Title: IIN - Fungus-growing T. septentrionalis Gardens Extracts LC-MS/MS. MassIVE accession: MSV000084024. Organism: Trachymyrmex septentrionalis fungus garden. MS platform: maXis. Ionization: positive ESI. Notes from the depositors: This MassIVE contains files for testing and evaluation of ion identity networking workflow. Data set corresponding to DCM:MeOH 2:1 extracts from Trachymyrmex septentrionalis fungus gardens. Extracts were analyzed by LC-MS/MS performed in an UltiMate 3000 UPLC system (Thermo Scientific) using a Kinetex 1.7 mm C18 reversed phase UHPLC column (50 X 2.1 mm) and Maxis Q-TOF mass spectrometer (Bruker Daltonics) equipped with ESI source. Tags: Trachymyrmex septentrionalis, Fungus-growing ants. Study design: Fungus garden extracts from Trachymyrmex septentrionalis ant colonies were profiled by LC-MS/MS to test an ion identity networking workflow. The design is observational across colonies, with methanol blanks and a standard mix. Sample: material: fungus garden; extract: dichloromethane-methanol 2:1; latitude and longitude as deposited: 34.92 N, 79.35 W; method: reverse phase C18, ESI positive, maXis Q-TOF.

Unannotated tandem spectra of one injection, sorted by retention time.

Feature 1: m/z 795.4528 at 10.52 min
* 140.062=12
* 251.950=8
* 270.245=8
* 383.129=11
* 393.002=8
* 457.063=11
* 490.987=8
* 557.229=8
* 571.021=11
* 723.350=9
* 746.530=7
* 793.478=10
* 793.550=10
* 795.452=100

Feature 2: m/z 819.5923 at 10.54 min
* 115.081=10
* 123.080=10
* 173.076=10
* 190.898=10
* 377.245=13
* 572.975=10
* 593.343=8
* 670.406=16
* 705.470=12
* 707.488=24
* 730.916=9
* 800.673=9
* 817.574=77
* 819.595=100

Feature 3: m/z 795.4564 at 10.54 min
* 117.954=24
* 132.097=27
* 158.961=25
* 177.014=22
* 194.121=24
* 312.251=23
* 357.082=21
* 515.248=21
* 732.935=24
* 733.513=22
* 747.472=24
* 749.332=22
* 793.517=40
* 795.445=100

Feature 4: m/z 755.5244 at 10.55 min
* 119.952=14
* 159.983=15
* 178.164=20
* 222.083=20
* 226.951=19
* 388.373=16
* 428.985=17
* 535.304=19
* 685.433=23
* 691.496=15
* 700.535=15
* 752.150=18
* 753.548=15
* 755.516=100

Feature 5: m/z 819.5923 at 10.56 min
* 230.973=10
* 239.080=12
* 352.296=9
* 360.312=10
* 437.970=9
* 478.985=12
* 517.017=9
* 578.323=9
* 594.365=10
* 670.416=10
* 685.420=12
* 708.469=12
* 817.582=30
* 819.593=100

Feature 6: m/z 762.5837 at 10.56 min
* 189.126=13
* 196.057=14
* 204.062=13
* 223.155=13
* 255.064=11
* 266.970=11
* 280.159=11
* 328.216=13
* 341.202=11
* 390.262=11
* 458.318=11
* 650.458=16
* 727.477=11
* 762.582=100

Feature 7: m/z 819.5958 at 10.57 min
* 156.143=5
* 239.095=5
* 335.265=5
* 341.024=5
* 359.762=6
* 481.204=5
* 565.442=4
* 593.324=5
* 596.323=5
* 614.972=5
* 707.476=5
* 816.984=4
* 817.585=11
* 819.599=100

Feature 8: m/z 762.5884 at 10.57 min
* 101.073=26
* 226.941=17
* 262.269=14
* 290.217=17
* 320.270=20
* 333.193=18
* 448.345=19
* 520.328=17
* 538.339=17
* 606.465=15
* 607.476=17
* 650.481=23
* 717.976=16
* 762.585=100

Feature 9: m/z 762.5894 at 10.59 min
* 215.027=12
* 297.099=10
* 336.204=11
* 361.041=11
* 380.208=11
* 448.338=12
* 494.348=18
* 528.052=10
* 559.517=11
* 606.469=11
* 607.478=12
* 650.464=9
* 679.960=9
* 762.595=100

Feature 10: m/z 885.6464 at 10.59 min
* 318.994=100
* 391.262=63
* 406.814=58
* 444.993=74
* 446.272=67
* 536.418=58
* 629.233=56
* 717.033=55
* 718.582=58
* 764.043=70
* 773.535=89
* 784.508=65
* 827.603=69
* 882.948=63

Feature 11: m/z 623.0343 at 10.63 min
* 288.927=10
* 290.935=13
* 352.949=10
* 393.968=30
* 415.970=11
* 455.984=14
* 457.980=13
* 475.989=12
* 477.985=41
* 540.002=87
* 541.009=16
* 557.966=11
* 558.011=17
* 623.029=100

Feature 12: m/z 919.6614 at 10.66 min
* 276.125=17
* 293.085=14
* 293.173=18
* 295.184=17
* 311.123=16
* 312.109=17
* 363.227=21
* 423.230=18
* 478.060=16
* 559.523=14
* 710.988=15
* 736.030=17
* 917.614=26
* 919.660=100
